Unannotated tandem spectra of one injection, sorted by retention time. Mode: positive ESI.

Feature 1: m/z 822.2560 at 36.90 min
237.0254 ... 59
238.1531 ... 16
239.0158 ... 19
266.9882 ... 14
268.9729 ... 14
281.0268 ... 21
355.0059 ... 96
356.0768 ... 51
357.0417 ... 100
371.0504 ... 67
372.0872 ... 51
373.1368 ... 76
387.0806 ... 13
388.1577 ... 16
389.2462 ... 11
429.1428 ... 23
431.1011 ... 32
446.1203 ... 12
447.1046 ... 33
503.0725 ... 20
504.1310 ... 28
505.1147 ... 44
637.5610 ... 35
734.6240 ... 11
759.2013 ... 21
762.6222 ... 24
763.5449 ... 18
804.6343 ... 77

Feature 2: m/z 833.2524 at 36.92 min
184.0860 ... 3
267.2503 ... 4
281.0759 ... 6
282.1335 ... 4
311.2178 ... 4
342.0863 ... 3
355.0236 ... 23
356.1010 ... 25
428.9377 ... 4
430.1163 ... 4
503.2470 ... 14
504.1411 ... 6
507.4698 ... 3
561.4950 ... 3
576.9359 ... 5
647.6386 ... 36
648.5530 ... 100
735.7317 ... 3
745.4965 ... 77
746.5984 ... 41
747.8861 ... 4
770.7623 ... 3
773.0042 ... 7
773.7825 ... 9
774.7448 ... 12
789.6895 ... 3
814.6344 ... 7
815.7109 ... 22

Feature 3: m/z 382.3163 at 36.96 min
87.1014 ... 1
101.0987 ... 2
102.9713 ... 100
173.1529 ... 1
175.0528 ... 57
178.0267 ... 2
226.8644 ... 1
241.1565 ... 1
252.2214 ... 2
254.1464 ... 1
277.2234 ... 1
283.1290 ... 2
295.0891 ... 2
319.3484 ... 3
322.2740 ... 2
323.2623 ... 4
324.0946 ... 2
325.1169 ... 2
326.3696 ... 1
335.1811 ... 4
336.2886 ... 2
337.2604 ... 22
340.2284 ... 1
346.3224 ... 2
347.4122 ... 1
361.8704 ... 1
364.2302 ... 28
365.2273 ... 10

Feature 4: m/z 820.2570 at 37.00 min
120.9659 ... 17
120.9829 ... 4
149.0435 ... 5
184.0730 ... 100
185.0781 ... 5
222.0134 ... 15
223.0624 ... 5
237.0792 ... 18
281.0504 ... 11
285.0085 ... 7
299.0603 ... 10
330.2636 ... 5
341.0183 ... 8
355.0699 ... 44
359.0291 ... 8
363.2847 ... 9
415.0374 ... 5
429.0884 ... 8
433.2318 ... 8
434.2387 ... 10
435.2359 ... 6
457.2336 ... 12
458.2365 ... 5
465.2429 ... 4
483.2470 ... 11
637.4798 ... 28
747.1277 ... 4
761.4611 ... 7

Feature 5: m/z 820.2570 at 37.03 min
207.0143 ... 5
237.0047 ... 44
266.9827 ... 16
280.9980 ... 9
297.0988 ... 4
311.0717 ... 8
341.0681 ... 7
355.0081 ... 100
371.0442 ... 85
373.1481 ... 5
385.2198 ... 7
386.9802 ... 10
429.0591 ... 26
434.2953 ... 4
445.1007 ... 29
457.2473 ... 7
483.2513 ... 6
503.0802 ... 37
535.1302 ... 12
634.6781 ... 6
635.7019 ... 8
725.1995 ... 6
733.5192 ... 5
756.2657 ... 3
757.1561 ... 11
761.5035 ... 16
801.6348 ... 8
802.5480 ... 11

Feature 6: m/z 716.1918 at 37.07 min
355.1662 ... 3
357.0783 ... 3
371.0895 ... 7
415.1007 ... 2
431.0460 ... 3
489.0815 ... 3
505.0553 ... 14
575.6018 ... 1
579.1303 ... 4
637.1215 ... 14
651.2604 ... 1
653.1030 ... 100
653.8973 ... 1
656.6115 ... 1
671.0994 ... 3
698.0195 ... 2
698.6327 ... 2
699.5088 ... 2

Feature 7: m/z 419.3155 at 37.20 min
71.1030 ... 7
85.0891 ... 14
99.1004 ... 2
113.0633 ... 4
127.0420 ... 48
141.0633 ... 7
148.9333 ... 20
166.8610 ... 1
261.0187 ... 15
265.2215 ... 2
272.8497 ... 1
275.0503 ... 100
279.1228 ... 2
289.0314 ... 16
293.0829 ... 17
307.1555 ... 2
356.2523 ... 2
359.2374 ... 1
373.4309 ... 1
377.1838 ... 2
401.3048 ... 5

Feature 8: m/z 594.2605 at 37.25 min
163.0281 ... 4
205.0869 ... 3
341.1009 ... 9
357.0280 ... 47
371.1937 ... 2
372.0860 ... 4
398.0569 ... 3
399.0712 ... 11
399.9795 ... 2
415.0711 ... 4
417.1264 ... 3
429.0878 ... 39
431.2273 ... 3
445.6984 ... 6
446.9767 ... 48
458.3622 ... 6
459.1574 ... 29
487.3630 ... 2
489.0114 ... 100
490.0046 ... 3
491.8622 ... 2
503.0675 ... 10
531.4995 ... 5
536.4410 ... 3
549.4070 ... 6
575.5823 ... 2
576.5155 ... 8
577.2952 ... 3

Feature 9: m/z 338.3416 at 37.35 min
101.0202 ... 3
111.1527 ... 3
114.1316 ... 3
123.1388 ... 6
125.0898 ... 3
128.1603 ... 3
149.0635 ... 5
184.2274 ... 3
191.2247 ... 3
205.9977 ... 2
209.1613 ... 3
212.1459 ... 5
226.1954 ... 6
240.2718 ... 6
254.2537 ... 4
268.2508 ... 6
278.1635 ... 7
279.2510 ... 3
280.2652 ... 4
281.0132 ... 4
293.2646 ... 27
296.2198 ... 5
302.2485 ... 5
303.3335 ... 52
310.0849 ... 3
320.2701 ... 27
321.2871 ... 100
322.1029 ... 4

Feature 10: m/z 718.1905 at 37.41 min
184.0211 ... 8
342.3413 ... 1
357.1129 ... 1
359.0889 ... 2
371.1473 ... 1
373.1459 ... 1
417.1210 ... 2
491.1871 ... 3
496.3091 ... 1
505.1003 ... 5
506.0877 ... 3
507.0931 ... 12
533.5115 ... 3
575.5477 ... 2
577.5704 ... 1
581.0837 ... 3
620.4867 ... 3
638.1259 ... 2
639.1854 ... 13
654.2842 ... 5
655.1689 ... 100
655.9707 ... 2
656.9730 ... 2
658.6615 ... 1
673.0388 ... 2
674.2644 ... 1
699.5496 ... 1
700.4131 ... 9

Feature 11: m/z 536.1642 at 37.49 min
95.0853 ... 1
100.1121 ... 2
109.1006 ... 1
123.1161 ... 1
147.0655 ... 5
149.0448 ... 63
167.0553 ... 13
221.0841 ... 12
223.0634 ... 11
225.0425 ... 5
239.0944 ... 6
281.0511 ... 82
283.0295 ... 2
299.0618 ... 100
326.9655 ... 8
341.0177 ... 10
344.9761 ... 27
355.0709 ... 2
359.0287 ... 15
415.0365 ... 42
503.1111 ... 1

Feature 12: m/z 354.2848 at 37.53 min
103.0457 ... 100
145.0523 ... 1
175.0542 ... 71
266.9900 ... 29
285.0518 ... 1
309.2178 ... 4
318.3771 ... 1
335.6788 ... 2
337.2175 ... 28
339.1230 ... 2

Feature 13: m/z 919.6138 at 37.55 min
459.2044 ... 27
543.3619 ... 18
552.5436 ... 24
573.7044 ... 18
593.4211 ... 27
601.7057 ... 19
614.1983 ... 25
621.4595 ... 24
635.4531 ... 38
636.3131 ... 30
672.3816 ... 19
674.3369 ... 20
712.5892 ... 24
719.5702 ... 38
729.7842 ... 18
734.6241 ... 72
757.7665 ... 31
798.6184 ... 21
832.8197 ... 77
833.4832 ... 51
837.8121 ... 40
845.5679 ... 64
846.2797 ... 18
859.6481 ... 45
861.4517 ... 20
862.5353 ... 42
901.5680 ... 100
902.2291 ... 22

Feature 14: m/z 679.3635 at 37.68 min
239.1783 ... 8
357.1449 ... 9
397.2104 ... 8
399.2559 ... 12
418.2123 ... 9
423.1553 ... 16
485.2602 ... 9
489.4904 ... 10
506.4766 ... 8
507.6784 ... 11
515.1240 ... 10
522.4591 ... 8
531.7001 ... 9
547.5096 ... 10
549.4772 ... 13
594.0244 ... 12
616.6536 ... 26
617.7228 ... 9
619.4716 ... 12
620.5082 ... 15
621.4755 ... 38
623.2192 ... 11
633.7340 ... 15
634.6217 ... 22
635.4977 ... 13
660.7822 ... 15
661.5604 ... 100
662.5116 ... 45

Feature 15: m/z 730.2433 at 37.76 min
184.0953 ... 9
223.0174 ... 21
281.0479 ... 20
297.0778 ... 14
341.0764 ... 7
355.0439 ... 48
364.2755 ... 4
371.0551 ... 42
392.3103 ... 4
429.0835 ... 100
445.1227 ... 100
446.1472 ... 3
503.2512 ... 5
519.2466 ... 21
565.1011 ... 6
589.7004 ... 6
631.6082 ... 3
632.8008 ... 3
650.9869 ... 5
653.2509 ... 8
667.0903 ... 82
667.9005 ... 7
670.6456 ... 9
672.2308 ... 7
685.3729 ... 6
711.6932 ... 10
712.6552 ... 20
721.4534 ... 3

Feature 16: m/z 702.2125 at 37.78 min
223.2321 ... 10
271.2841 ... 9
355.2038 ... 15
364.3076 ... 36
369.2023 ... 11
371.1114 ... 28
394.3843 ... 12
395.6506 ... 11
429.2521 ... 10
445.1610 ... 36
491.3306 ... 10
503.3190 ... 20
517.4691 ... 14
565.2503 ... 9
570.2553 ... 13
604.4807 ... 11
613.6181 ... 10
630.3134 ... 8
639.5282 ... 26
640.6870 ... 9
644.5060 ... 9
657.6915 ... 10
658.5936 ... 9
666.7317 ... 19
667.3340 ... 17
683.5416 ... 17
684.5995 ... 100
685.6356 ... 65

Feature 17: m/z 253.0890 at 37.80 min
95.0436 ... 2
111.1273 ... 3
123.0976 ... 4
137.1235 ... 4
147.1218 ... 3
151.1107 ... 3
155.1342 ... 3
165.0952 ... 4
169.0166 ... 8
171.0992 ... 1
174.9265 ... 4
177.0987 ... 6
179.1148 ... 6
183.1749 ... 2
189.1846 ... 2
191.1888 ... 4
193.1195 ... 17
194.0402 ... 3
194.9761 ... 68
196.0933 ... 4
197.1039 ... 8
199.1808 ... 3
210.9269 ... 95
217.1922 ... 15
223.1677 ... 1
225.0745 ... 4
235.0948 ... 100
235.8849 ... 8

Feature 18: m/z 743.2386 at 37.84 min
220.0816 ... 9
311.2974 ... 7
355.0353 ... 10
356.0465 ... 7
415.2588 ... 13
431.3002 ... 39
433.2057 ... 100
434.2994 ... 8
524.3055 ... 11
525.3260 ... 16
541.3771 ... 7
571.5751 ... 11
602.6193 ... 27
606.6801 ... 9
635.6366 ... 8
638.2007 ... 9
644.5790 ... 11
645.6019 ... 48
667.5872 ... 7
682.8060 ... 8
683.5336 ... 17
684.4407 ... 13
685.4841 ... 10
687.3232 ... 9
698.4762 ... 12
708.5839 ... 9
724.6931 ... 9
725.6001 ... 93

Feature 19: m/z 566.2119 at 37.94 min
299.2805 ... 12
310.3553 ... 10
355.1147 ... 27
371.1158 ... 49
372.0591 ... 36
429.0693 ... 68
434.2659 ... 12
445.1266 ... 17
447.2345 ... 10
448.4162 ... 10
461.2038 ... 34
468.5078 ... 10
475.4521 ... 11
477.0696 ... 11
478.1407 ... 26
502.7970 ... 11
503.5291 ... 18
505.9595 ... 23
507.1678 ... 10
508.2902 ... 17
510.1269 ... 25
518.0662 ... 11
520.5056 ... 20
521.4043 ... 57
534.4231 ... 13
547.5062 ... 10
548.4402 ... 100
549.3403 ... 50

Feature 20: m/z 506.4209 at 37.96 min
123.0792 ... 4
155.0598 ... 14
209.2102 ... 4
282.1261 ... 5
283.0779 ... 7
284.1654 ... 8
289.3190 ... 3
303.2702 ... 3
318.2006 ... 2
335.2974 ... 2
338.2455 ... 4
376.3802 ... 4
390.3438 ... 3
408.3056 ... 3
415.2861 ... 2
418.0870 ... 8
419.2673 ... 3
433.3715 ... 3
443.3822 ... 15
446.1072 ... 6
447.2668 ... 3
448.3391 ... 5
461.3238 ... 100
471.4218 ... 3
488.3188 ... 23
489.4408 ... 20
490.1603 ... 6
498.0791 ... 4

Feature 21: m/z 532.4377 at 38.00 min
183.1591 ... 6
217.0909 ... 5
219.1830 ... 5
224.9848 ... 6
251.3002 ... 6
397.1738 ... 16
402.2968 ... 6
411.3708 ... 8
429.1323 ... 10
431.3061 ... 18
433.3846 ... 100
444.3022 ... 6
451.3691 ... 8
453.1455 ... 7
456.2706 ... 5
458.7170 ... 9
469.2707 ... 24
471.8182 ... 6
472.4925 ... 9
473.3643 ... 7
474.2769 ... 9
487.3489 ... 80
496.4220 ... 9
497.3891 ... 13
498.4509 ... 6
514.3903 ... 53
515.3997 ... 68
516.3066 ... 9

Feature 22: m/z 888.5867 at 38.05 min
421.3180 ... 5
455.3708 ... 36
456.2848 ... 25
457.2232 ... 7
500.2411 ... 5
585.2107 ... 6
600.5660 ... 8
615.5701 ... 7
685.6230 ... 6
686.5060 ... 7
703.7037 ... 100
704.5717 ... 7
743.4945 ... 5
789.1201 ... 6
799.3247 ... 6
800.5524 ... 23
801.5883 ... 71
807.7328 ... 6
814.4515 ... 11
825.6012 ... 10
826.4873 ... 11
828.6957 ... 5
830.7692 ... 7
832.5908 ... 7
852.8102 ... 7
857.5608 ... 31
870.6268 ... 25
871.5155 ... 6

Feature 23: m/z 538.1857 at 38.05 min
100.1120 ... 7
149.0449 ... 96
150.0434 ... 13
151.0418 ... 33
167.0555 ... 18
221.0840 ... 11
223.0675 ... 13
225.0513 ... 6
239.0943 ... 8
281.0515 ... 63
282.0518 ... 33
283.0485 ... 76
299.0617 ... 91
300.0626 ... 37
301.0591 ... 100
322.9162 ... 10
328.9594 ... 8
343.0161 ... 13
344.9759 ... 13
345.9784 ... 8
346.9740 ... 32
359.0291 ... 11
361.0261 ... 19
415.0372 ... 8
416.0360 ... 8
417.0353 ... 78
419.8541 ... 17
478.8654 ... 9

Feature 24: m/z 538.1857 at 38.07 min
223.0964 ... 3
281.1129 ... 9
282.0587 ... 6
283.0378 ... 13
355.0564 ... 8
357.1031 ... 2
371.1607 ... 4
408.2997 ... 1
422.3240 ... 1
429.1157 ... 15
431.0218 ... 2
435.5018 ... 2
457.4147 ... 1
475.4204 ... 5
477.9137 ... 2
480.1070 ... 1
493.4218 ... 6
504.2618 ... 2
505.1306 ... 39
506.0041 ... 2
520.2704 ... 15
521.1307 ... 100
522.0065 ... 2

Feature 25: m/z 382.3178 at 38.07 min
103.0754 ... 100
212.1694 ... 5
282.8675 ... 4
318.9912 ... 4
382.3122 ... 8

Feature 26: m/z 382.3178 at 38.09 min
103.0311 ... 100
103.8655 ... 1
119.0441 ... 1
137.9631 ... 2
145.0510 ... 1
175.0566 ... 57
211.1172 ... 1
216.9948 ... 2
220.1625 ... 2
231.1433 ... 1
252.1374 ... 2
262.2881 ... 1
269.2428 ... 3
270.1674 ... 1
279.2783 ... 1
293.1625 ... 2
307.1736 ... 1
318.3058 ... 1
322.2592 ... 6
323.3605 ... 1
324.3606 ... 2
325.3221 ... 2
337.2357 ... 19
339.3654 ... 2
346.2844 ... 5
347.3488 ... 3
364.2353 ... 25
365.2978 ... 11

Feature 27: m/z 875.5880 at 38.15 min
219.2431 ... 11
496.2994 ... 8
503.3719 ... 7
524.4195 ... 21
552.4653 ... 17
574.2279 ... 6
585.5500 ... 13
589.2654 ... 8
594.4525 ... 7
630.4094 ... 10
690.1371 ... 25
690.7766 ... 100
714.5588 ... 10
770.6824 ... 29
774.6763 ... 9
775.8014 ... 7
787.5796 ... 11
788.5657 ... 29
789.5271 ... 35
790.6278 ... 68
793.6271 ... 18
815.7327 ... 8
817.5767 ... 10
830.7196 ... 33
844.6631 ... 7
857.5767 ... 36
858.6237 ... 14
867.2639 ... 6

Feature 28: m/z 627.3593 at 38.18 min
195.0009 ... 16
267.1920 ... 2
269.2177 ... 4
287.3086 ... 3
339.3080 ... 5
341.2803 ... 100
445.3461 ... 2
446.1692 ... 2
463.3319 ... 2
485.7059 ... 2
504.2232 ... 2
507.6772 ... 2
529.4716 ... 3
532.6494 ... 2
533.4635 ... 2
537.9644 ... 2
545.3972 ... 2
552.8325 ... 2
563.7613 ... 4
564.6310 ... 6
567.6187 ... 3
569.2518 ... 4
570.0483 ... 3
582.3713 ... 5
585.1727 ... 3
591.5303 ... 3
609.4847 ... 9
610.5353 ... 5

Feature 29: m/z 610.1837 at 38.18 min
147.0656 ... 1
149.0449 ... 15
167.0554 ... 3
221.0841 ... 28
225.0441 ... 2
239.0948 ... 13
266.9987 ... 5
268.9768 ... 1
281.0512 ... 14
285.0097 ... 30
299.0619 ... 18
326.9669 ... 1
341.0202 ... 1
344.9759 ... 5
355.0698 ... 100
359.0286 ... 1
400.9845 ... 11
415.0364 ... 8
418.9957 ... 6
489.0556 ... 2

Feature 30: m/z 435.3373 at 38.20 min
95.0857 ... 3
98.9843 ... 100
109.1012 ... 4
123.0791 ... 3
123.1175 ... 4
149.0231 ... 14
150.0268 ... 12
151.0284 ... 4
164.9918 ... 2
174.9537 ... 2
190.1493 ... 2
208.8107 ... 2
208.9527 ... 4
210.9504 ... 20
212.9474 ... 6
246.1740 ... 2
281.7875 ... 2
329.3772 ... 2
351.3217 ... 3
413.9384 ... 2

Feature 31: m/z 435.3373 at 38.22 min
86.1053 ... 24
99.0852 ... 26
101.1401 ... 13
127.0914 ... 89
128.0751 ... 53
129.1366 ... 15
141.0983 ... 73
142.1861 ... 63
210.9846 ... 16
275.2413 ... 37
276.1689 ... 63
277.1761 ... 76
289.1984 ... 25
290.2438 ... 79
291.1637 ... 84
293.3413 ... 13
294.1858 ... 40
295.1802 ... 34
308.2332 ... 44
309.2169 ... 34
320.9609 ... 43
322.9107 ... 100
324.8743 ... 49
337.3940 ... 11
372.3741 ... 19
375.3511 ... 13
417.3072 ... 96
418.1283 ... 22

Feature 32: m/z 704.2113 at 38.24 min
184.0034 ... 100
341.7285 ... 8
357.0668 ... 8
385.1982 ... 11
409.1709 ... 12
431.1375 ... 23
447.2162 ... 10
463.3051 ... 8
519.4893 ... 19
535.4422 ... 12
556.6289 ... 9
559.7595 ... 9
561.7032 ... 11
563.6254 ... 15
606.4752 ... 17
611.5889 ... 8
617.3735 ... 9
619.8646 ... 16
623.3007 ... 11
641.4854 ... 22
644.7303 ... 25
660.6046 ... 16
669.2382 ... 18
672.5530 ... 13
674.6520 ... 16
676.5032 ... 10
685.8870 ... 39
686.7011 ... 65

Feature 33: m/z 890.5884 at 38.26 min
207.9416 ... 9
387.4228 ... 9
510.3491 ... 7
511.2866 ... 9
575.6465 ... 8
586.3383 ... 17
591.5419 ... 7
606.3095 ... 38
617.7002 ... 8
633.6080 ... 8
651.7915 ... 16
673.5900 ... 9
705.7025 ... 100
749.9674 ... 13
762.2040 ... 6
792.6960 ... 14
802.4615 ... 21
803.6367 ... 82
805.4562 ... 21
815.2997 ... 10
830.5853 ... 7
831.7529 ... 10
832.7002 ... 15
841.4403 ... 6
842.5481 ... 7
845.6987 ... 16
872.7896 ... 30
873.6412 ... 15

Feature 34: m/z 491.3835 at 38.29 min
157.9714 ... 4
182.0471 ... 3
192.1704 ... 3
195.0614 ... 6
217.0776 ... 5
263.1155 ... 4
269.0337 ... 4
285.1089 ... 4
342.7784 ... 5
364.2375 ... 4
400.8445 ... 5
403.0476 ... 45
404.0271 ... 13
405.3327 ... 4
430.8363 ... 7
431.4560 ... 11
432.3421 ... 4
433.3006 ... 20
435.0981 ... 10
442.3708 ... 4
445.3298 ... 12
446.2716 ... 100
447.6774 ... 5
455.4332 ... 4
473.3836 ... 59
474.2687 ... 9
475.0245 ... 8
481.8737 ... 4

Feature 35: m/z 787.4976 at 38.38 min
183.9682 ... 100
217.1357 ... 9
219.1197 ... 8
319.3134 ... 7
350.1892 ... 21
351.0912 ... 27
447.8029 ... 7
468.2387 ... 8
475.3069 ... 8
524.2941 ... 21
531.2948 ... 12
568.4412 ... 31
569.3770 ... 68
586.5092 ... 7
601.7192 ... 15
602.5952 ... 78
646.7351 ... 14
657.4851 ... 7
663.6433 ... 9
671.3666 ... 7
689.5167 ... 10
698.8108 ... 8
713.6199 ... 16
727.4677 ... 13
728.6062 ... 8
729.4633 ... 8
742.5393 ... 17
769.6106 ... 66

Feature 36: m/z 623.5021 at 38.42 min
143.0507 ... 8
145.0683 ... 8
154.9789 ... 7
157.0783 ... 7
159.1035 ... 10
167.0794 ... 7
169.0768 ... 12
171.0249 ... 9
173.1000 ... 7
183.1272 ... 8
185.0761 ... 7
187.1934 ... 8
197.0708 ... 12
199.1371 ... 8
201.1575 ... 8
209.0378 ... 9
211.1664 ... 7
213.1602 ... 11
239.1575 ... 20
241.1958 ... 7
251.1843 ... 6
293.1668 ... 12
313.2304 ... 100
337.2434 ... 22
367.2929 ... 28
567.2993 ... 9
605.4225 ... 11
623.4980 ... 53

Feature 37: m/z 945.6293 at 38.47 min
219.1119 ... 43
362.1624 ... 33
498.2851 ... 17
524.3179 ... 17
547.3845 ... 15
552.2912 ... 59
580.0586 ... 12
592.2634 ... 55
621.5643 ... 9
639.2136 ... 18
647.5605 ... 20
658.4845 ... 12
685.5412 ... 11
742.4979 ... 10
759.5992 ... 15
770.6168 ... 100
804.6393 ... 11
814.4370 ... 16
815.4199 ... 19
843.6572 ... 12
844.5618 ... 14
858.4104 ... 10
860.4268 ... 9
863.4801 ... 9
899.6997 ... 15
900.6692 ... 22
927.6919 ... 31
945.6233 ... 71

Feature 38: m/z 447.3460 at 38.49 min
99.0684 ... 13
141.0530 ... 66
148.9597 ... 5
167.0973 ... 3
289.0828 ... 100
307.1091 ... 30
326.3010 ... 1
335.3005 ... 1
342.1654 ... 1
343.1101 ... 4
384.3008 ... 2
388.2830 ... 1
389.2544 ... 1
401.1642 ... 1
402.3134 ... 2
403.3948 ... 1
428.4779 ... 1
429.2730 ... 10
430.1023 ... 5
431.1132 ... 37
432.1201 ... 1
438.9605 ... 2

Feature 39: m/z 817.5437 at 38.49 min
95.0857 ... 7
105.0697 ... 3
109.1015 ... 3
124.9359 ... 4
125.0001 ... 6
163.1114 ... 9
176.9920 ... 8
184.0731 ... 100
185.0767 ... 13
195.0019 ... 10
198.9737 ... 7
219.1734 ... 19
274.9794 ... 3
313.2743 ... 10
336.1953 ... 4
345.3966 ... 4
348.9055 ... 3
425.2653 ... 4
433.2374 ... 6
461.2018 ... 11
463.2199 ... 11
479.2136 ... 13
481.2295 ... 13
482.7717 ... 3
487.2199 ... 5
600.4984 ... 4
687.6312 ... 3
727.0331 ... 4

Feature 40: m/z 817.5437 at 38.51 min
184.0047 ... 8
219.2348 ... 5
313.2383 ... 3
361.2333 ... 4
415.3680 ... 4
433.2756 ... 14
461.2254 ... 6
464.2774 ... 4
487.4269 ... 3
505.2085 ... 18
573.5583 ... 9
576.2792 ... 29
599.5309 ... 8
600.5559 ... 43
630.9142 ... 5
631.9745 ... 18
632.6145 ... 100
645.6577 ... 6
688.3676 ... 10
729.6223 ... 3
736.6061 ... 3
754.5726 ... 4
757.7865 ... 3
772.5619 ... 5
781.7318 ... 3
799.5687 ... 40
800.6483 ... 7
817.5524 ... 45

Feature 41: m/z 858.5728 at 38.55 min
104.0620 ... 3
116.8953 ... 4
120.9662 ... 16
137.1281 ... 3
140.1330 ... 4
141.1437 ... 3
150.1846 ... 4
160.8772 ... 3
184.0733 ... 15
200.1785 ... 3
207.9979 ... 100
268.9205 ... 3
330.0300 ... 4
331.7594 ... 4
443.2468 ... 4
507.4605 ... 3
546.4235 ... 3
650.5892 ... 4
651.5294 ... 15
662.7214 ... 3
673.5144 ... 43
676.7877 ... 3
749.4981 ... 4
771.4880 ... 68

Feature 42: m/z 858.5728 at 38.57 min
207.9428 ... 10
487.4825 ... 1
500.2267 ... 2
503.1647 ... 2
520.2231 ... 1
598.5851 ... 2
602.6832 ... 1
651.5960 ... 6
671.6345 ... 3
672.6785 ... 5
673.5662 ... 100
674.4374 ... 4
691.6888 ... 4
735.5612 ... 2
742.6926 ... 1
753.4399 ... 2
760.7756 ... 2
770.6820 ... 3
771.5007 ... 64
772.7932 ... 2
795.4243 ... 1
798.5493 ... 2
802.4020 ... 2
822.7627 ... 2
823.7061 ... 2
826.6980 ... 1
840.5068 ... 10
841.6000 ... 3

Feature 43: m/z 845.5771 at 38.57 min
104.8506 ... 3
120.9669 ... 7
163.1118 ... 8
179.1074 ... 5
184.0731 ... 47
217.1588 ... 15
219.1741 ... 100
222.0149 ... 10
235.1680 ... 4
260.1639 ... 5
312.2295 ... 4
346.1774 ... 13
417.6714 ... 4
460.2476 ... 5
506.2374 ... 9
507.2371 ... 8
528.7584 ... 4
548.7701 ... 4
632.3312 ... 5
637.9746 ... 4
717.1511 ... 4

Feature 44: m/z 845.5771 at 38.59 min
203.0945 ... 3
217.1324 ... 16
219.0879 ... 36
346.1858 ... 23
457.2692 ... 3
505.1700 ... 3
506.2281 ... 6
507.2282 ... 6
508.2081 ... 2
509.3320 ... 5
520.2596 ... 2
563.4104 ... 4
564.3390 ... 100
565.3329 ... 2
576.2787 ... 9
632.2299 ... 67
633.2139 ... 2
659.7270 ... 2
660.6039 ... 22
688.3737 ... 11
726.5928 ... 2
744.4478 ... 5
771.6238 ... 2
782.5764 ... 7
785.5277 ... 2
786.5480 ... 5
789.4735 ... 3
827.6444 ... 11

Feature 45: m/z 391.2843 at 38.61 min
113.0904 ... 36
148.9876 ... 100
150.0328 ... 1
167.0180 ... 19
233.1228 ... 1
261.0638 ... 22
279.1196 ... 93
280.2739 ... 1
333.2572 ... 1
346.2151 ... 3
355.4092 ... 1
373.3397 ... 7
374.3425 ... 2

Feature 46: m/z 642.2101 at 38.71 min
94.9270 ... 1
100.1123 ... 4
149.0444 ... 4
167.0551 ... 2
207.1648 ... 1
221.0841 ... 4
223.0634 ... 13
223.9095 ... 2
225.0414 ... 5
237.0793 ... 46
266.9990 ... 4
269.7929 ... 2
281.0511 ... 17
285.0100 ... 26
298.3600 ... 2
299.0613 ... 18
315.0413 ... 2
341.0179 ... 11
355.0696 ... 100
359.0286 ... 15
371.1015 ... 4
429.0887 ... 5
510.2342 ... 2
596.5075 ... 2
621.5045 ... 2

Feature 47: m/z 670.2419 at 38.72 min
96.0727 ... 4
98.9215 ... 4
106.8498 ... 5
149.0446 ... 10
154.1556 ... 4
182.0673 ... 6
223.0617 ... 8
225.0397 ... 5
237.0790 ... 19
261.2987 ... 5
281.0506 ... 13
285.0089 ... 21
299.0614 ... 11
325.7812 ... 5
335.0581 ... 5
341.0182 ... 13
344.8188 ... 5
355.0701 ... 100
359.0269 ... 20
391.0482 ... 5
429.0825 ... 9
431.1171 ... 5
580.3763 ... 5

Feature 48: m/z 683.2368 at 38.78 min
269.1122 ... 5
302.2129 ... 6
355.1357 ... 5
377.4362 ... 6
437.2989 ... 6
471.2458 ... 5
491.3611 ... 6
498.4004 ... 21
504.4991 ... 5
520.0511 ... 5
552.0526 ... 9
579.5905 ... 7
581.5875 ... 6
585.5670 ... 9
595.1158 ... 10
607.6428 ... 6
619.5922 ... 9
620.7119 ... 6
621.4073 ... 6
623.0446 ... 6
624.4198 ... 25
625.5693 ... 19
629.0068 ... 8
630.3615 ... 6
638.2133 ... 100
647.5286 ... 6
664.6707 ... 24
665.6124 ... 29

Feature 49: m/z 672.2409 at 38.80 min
207.0701 ... 3
209.0321 ... 2
223.0500 ... 9
223.9873 ... 4
225.0368 ... 5
297.1661 ... 1
299.1772 ... 2
355.0867 ... 35
356.0724 ... 21
357.0829 ... 52
371.1096 ... 27
372.1191 ... 18
373.1031 ... 45
429.1467 ... 1
430.2036 ... 2
431.1674 ... 4
445.0922 ... 9
446.1720 ... 11
447.1652 ... 32
573.6176 ... 2
578.0021 ... 1
579.1263 ... 10
593.4177 ... 5
595.0444 ... 100
608.2617 ... 1
609.2356 ... 20
654.5114 ... 2
655.5105 ... 2

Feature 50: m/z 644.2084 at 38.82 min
207.0861 ... 3
208.0239 ... 1
209.0870 ... 2
223.0244 ... 10
224.0936 ... 4
225.0340 ... 5
355.1655 ... 12
356.0824 ... 8
357.0672 ... 25
371.0960 ... 19
372.0896 ... 13
373.1239 ... 34
431.1841 ... 2
445.1877 ... 8
446.1292 ... 6
447.1062 ... 26
448.0212 ... 1
579.1652 ... 8
593.4708 ... 3
594.5060 ... 12
595.1720 ... 100
595.9293 ... 4
609.2128 ... 20

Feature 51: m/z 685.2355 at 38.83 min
207.0522 ... 3
267.0582 ... 5
341.0539 ... 13
342.1538 ... 9
355.1130 ... 14
356.1566 ... 13
371.1736 ... 3
393.3127 ... 5
429.0668 ... 42
430.0710 ... 100
446.2185 ... 4
489.1899 ... 3
490.1017 ... 8
506.0599 ... 7
520.1453 ... 11
538.0909 ... 3
549.4952 ... 6
564.3677 ... 3
579.0313 ... 5
579.9374 ... 4
611.1098 ... 3
622.5515 ... 7
626.6120 ... 3
627.3688 ... 3
629.5039 ... 3
631.2070 ... 4
667.4576 ... 12
668.4026 ... 3

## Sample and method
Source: Mus musculus
Instrument: LTQ Orbitrap Velos Pro
Time: 2 days
Material: lung
Method: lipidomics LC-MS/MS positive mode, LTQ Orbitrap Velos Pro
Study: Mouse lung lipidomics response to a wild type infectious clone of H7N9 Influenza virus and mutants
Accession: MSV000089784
